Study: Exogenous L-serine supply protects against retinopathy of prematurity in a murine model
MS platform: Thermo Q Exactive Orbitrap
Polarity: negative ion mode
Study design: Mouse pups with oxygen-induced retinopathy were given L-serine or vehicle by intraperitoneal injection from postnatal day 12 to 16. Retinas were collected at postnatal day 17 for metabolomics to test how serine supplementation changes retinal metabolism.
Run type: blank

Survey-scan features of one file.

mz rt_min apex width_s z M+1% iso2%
132.0552 22.05 3.0e4 59 - - -
80.0105 22.05 3.0e4 14 - - -
90.0085 22.05 2.1e4 6 - - -
400.8665 22.05 2.1e4 11 - - -
278.8505 22.05 1.7e4 37 - - -
133.0505 22.05 1.6e4 7 - - -
538.7787 22.05 1.5e4 21 - - -
130.0395 22.05 1.5e4 10 - - -
107.0430 22.05 1.3e4 26 - - -
371.8453 22.05 1.3e4 19 - - -
160.0501 22.05 1.3e4 6 - - -
202.9511 22.05 1.2e4 11 - - -
186.0770 22.05 1.1e4 15 - - -
121.0393 22.05 1.0e4 36 - - -
180.9899 22.05 9.0e3 15 - - -
383.8545 22.05 8.9e3 15 - - -
434.8124 22.05 8.7e3 18 - - -
145.9820 22.05 8.2e3 14 - - -
146.0345 22.05 6.9e3 10 - - -
198.0771 22.05 6.6e3 11 - - -
391.8414 22.05 6.3e3 15 - - -
133.0392 22.05 6.2e3 18 - - -
161.0454 22.05 6.2e3 32 - - -
228.0877 22.05 5.9e3 20 - - -
288.8944 22.07 3.4e4 17 - - -
184.9280 22.07 2.9e4 23 - - -
206.9484 22.07 2.7e4 11 - - -
424.8272 22.07 2.2e4 15 - - -
114.9999 22.07 9.3e3 21 - - -
161.9512 22.07 8.2e3 43 - - -
408.8533 22.07 7.5e3 8 - - -
766.6809 22.07 7.2e3 19 - - -
872.6443 22.07 7.0e3 12 - - -
516.7966 22.07 6.1e3 25 - - -
161.9559 22.07 5.9e3 22 - - -
159.0080 22.09 3.6e4 23 - - -
328.8483 22.09 2.9e4 18 - - -
472.8070 22.09 2.6e4 22 - - -
522.8044 22.09 1.3e4 12 - - -
116.9349 22.09 1.2e4 28 - - -
206.8360 22.09 1.0e4 183 - - -
204.8583 22.09 9.6e3 12 - - -
222.8900 22.09 8.8e3 25 - - -
222.9135 22.09 8.7e3 19 - - -
78.3840 22.09 8.6e3 14 - - -
352.8668 22.09 8.5e3 18 - - -
355.8714 22.09 8.1e3 11 - - -
904.5923 22.09 7.8e3 23 - - -
202.9979 22.09 7.4e3 26 - - -
138.9101 22.09 6.4e3 17 - - -
660.7172 22.11 1.7e4 19 - - -
644.7429 22.11 1.1e4 14 - - -
183.9333 22.11 1.0e4 19 - - -
118.9624 22.11 9.5e3 49 - - -
493.7834 22.11 8.8e3 19 - - -
782.6550 22.11 8.8e3 15 - - -
139.9434 22.11 8.1e3 17 - - -
84.7042 22.11 7.1e3 36 - - -
93.0000 22.11 6.2e3 25 - - -
228.9567 22.11 5.9e3 14 - - -
266.9123 22.11 5.6e3 15 - - -
676.6907 22.14 1.2e4 23 1 22 -
101.0024 22.14 8.1e3 26 - - -
607.7349 22.14 7.1e3 17 - - -
501.7705 22.14 7.1e3 30 - - -
379.8322 22.14 6.8e3 26 - - -
122.9911 22.14 6.2e3 15 - - -
599.7475 22.14 6.1e3 17 - - -
668.7033 22.14 6.0e3 17 - - -
221.9203 22.14 5.7e3 109 - - -
615.7212 22.14 5.7e3 22 - - -
554.7526 22.16 1.6e4 26 - - -
116.9355 22.16 1.0e4 25 - - -
441.8004 22.16 7.1e3 18 - - -
194.9381 22.16 6.1e3 5 - - -
152.9556 22.16 5.7e3 26 - - -
200.9019 22.18 1.5e4 39 - - -
440.8012 22.18 1.5e4 25 - - -
282.8863 22.18 6.4e3 28 - - -
692.6637 22.20 9.5e3 8 - - -
162.9461 22.23 2.3e4 50 - - -
136.0501 22.23 1.8e4 42 - - -
116.9815 22.23 1.1e4 29 - - -
149.0454 22.23 8.2e3 42 - - -
520.7285 22.23 6.6e3 33 - - -
74.9665 22.25 1.1e4 51 - - -
94.9962 22.27 2.7e4 25 - - -
119.0395 22.27 7.7e3 26 - - -
509.7576 22.27 6.1e3 8 - - -
548.7449 22.27 5.8e3 42 - - -
384.8148 22.34 9.0e3 55 - - -
464.7623 22.39 3.4e4 33 - - -
586.7007 22.39 8.8e3 22 - - -
400.7887 22.39 6.8e3 36 - - -
145.0505 22.41 2.5e4 42 - - -
229.0792 22.41 2.1e4 25 - - -
122.0345 22.41 2.1e4 32 - - -
121.0505 22.41 1.7e4 52 - - -
157.0505 22.41 1.6e4 18 - - -
134.0345 22.41 1.3e4 58 - - -
92.0241 22.41 1.1e4 61 - - -
175.0611 22.41 8.8e3 29 - - -
162.0658 22.41 8.4e3 11 - - -
149.0454 22.41 7.6e3 19 - - -
198.0770 22.41 6.1e3 10 - - -
119.0236 22.41 6.0e3 15 - - -
144.0552 22.41 5.8e3 14 - - -
120.0189 22.43 2.5e4 75 - - -
94.9956 22.43 2.3e4 10 - - -
163.0611 22.43 2.1e4 15 - - -
148.0501 22.43 1.9e4 54 - - -
120.0553 22.43 1.2e4 43 - - -
105.0444 22.43 1.2e4 43 - - -
123.0549 22.43 1.0e4 29 - - -
171.0663 22.43 9.9e3 11 - - -
246.0485 22.43 9.7e3 21 - - -
150.0658 22.43 9.2e3 54 - - -
189.0768 22.43 9.0e3 10 - - -
360.7963 22.43 8.6e3 18 - - -
190.0720 22.43 8.4e3 36 - - -
68.0129 22.43 7.3e3 14 - - -
138.0658 22.43 6.3e3 25 - - -
201.0633 22.46 2.1e4 21 - - -
95.0237 22.46 9.3e3 10 - - -
313.1845 22.46 8.1e3 11 - - -
466.7603 22.46 6.8e3 36 - - -
498.7498 22.46 6.1e3 34 - - -
480.7363 22.48 1.2e4 45 - - -
319.0622 22.48 9.4e3 29 - - -
146.0938 22.48 7.3e3 17 - - -
329.1585 22.48 5.6e3 17 - - -
94.9627 22.50 2.8e4 24 - - -
230.0745 22.50 1.4e4 23 - - -
181.0580 22.50 8.9e3 19 - - -
145.0649 22.50 8.4e3 14 - - -
118.9923 22.50 7.5e3 6 - - -
76.9812 22.50 5.9e3 10 - - -
414.7645 22.55 7.7e3 37 - - -
94.9959 22.57 3.0e4 18 - - -
145.1286 22.57 7.4e3 19 - - -
156.0764 22.62 9.8e3 22 - - -
178.0583 22.64 1.1e4 23 - - -
194.0323 22.64 9.2e3 18 - - -
211.0589 22.66 2.1e4 25 - - -
154.9139 22.69 1.6e4 15 - - -
156.9428 22.69 1.4e4 12 - - -
149.0454 22.69 8.2e3 11 - - -
147.0661 22.69 7.8e3 55 - - -
187.0611 22.69 7.7e3 19 - - -
172.0614 22.69 7.5e3 16 - - -
195.0849 22.71 2.2e4 25 - - -
205.0931 22.71 7.7e3 20 - - -
138.0920 22.75 2.4e4 23 - - -
76.9563 22.75 8.9e3 91 - - -
221.0671 22.78 6.6e3 16 - - -
121.0197 22.82 5.6e3 50 - - -
119.0396 22.85 7.2e3 21 - - -
76.9812 22.85 7.1e3 35 - - -
154.9138 22.91 9.4e3 11 - - -
376.8115 22.91 8.0e3 73 - - -
134.0457 22.96 1.0e4 44 - - -
270.8475 22.96 8.6e3 71 - - -
360.8377 23.01 6.6e3 104 - - -
94.9957 23.05 3.3e4 10 - - -
297.7670 23.05 6.2e3 63 - - -
194.9384 23.15 2.0e4 32 - - -
76.9568 23.19 8.0e3 22 - - -
94.9960 23.29 3.5e4 31 - - -
134.0458 23.31 1.1e4 25 - - -
118.9926 23.31 7.2e3 24 - - -
294.8659 23.33 8.5e3 86 - - -
94.9957 23.38 2.2e4 14 - - -
172.9150 23.38 1.6e4 17 - - -
332.8507 23.38 1.1e4 97 - - -
172.9973 23.43 1.3e4 42 - - -
189.0766 23.43 5.9e3 18 - - -
159.1124 23.45 3.6e4 25 - - -
254.8735 23.45 1.7e4 104 - - -
133.9903 23.47 1.1e4 287 - - -
94.9622 23.50 3.5e4 44 - - -
95.9842 23.50 2.3e4 7 - - -
136.9350 23.52 1.3e4 60 - - -
147.0283 23.52 5.7e3 47 - - -
78.3832 23.56 6.0e3 33 - - -
146.9645 23.56 6.0e3 96 - - -
94.9959 23.59 3.6e4 30 - - -
119.0388 23.63 9.7e3 103 - - -
76.9812 23.66 8.9e3 33 - - -
119.0395 23.66 8.3e3 51 - - -
172.9983 23.68 1.4e4 24 - - -
188.9015 23.68 6.6e3 76 - - -
254.8616 23.68 5.8e3 102 - - -
218.9748 23.68 5.7e3 25 - - -
78.3833 23.70 7.0e3 29 - - -
68.0129 23.72 9.0e3 41 - - -
94.9955 23.77 2.5e4 8 - - -
149.0452 23.77 7.9e3 14 - - -
175.0612 23.79 8.5e3 26 - - -
278.8920 23.79 7.2e3 55 - - -
154.9136 23.82 6.3e3 21 - - -
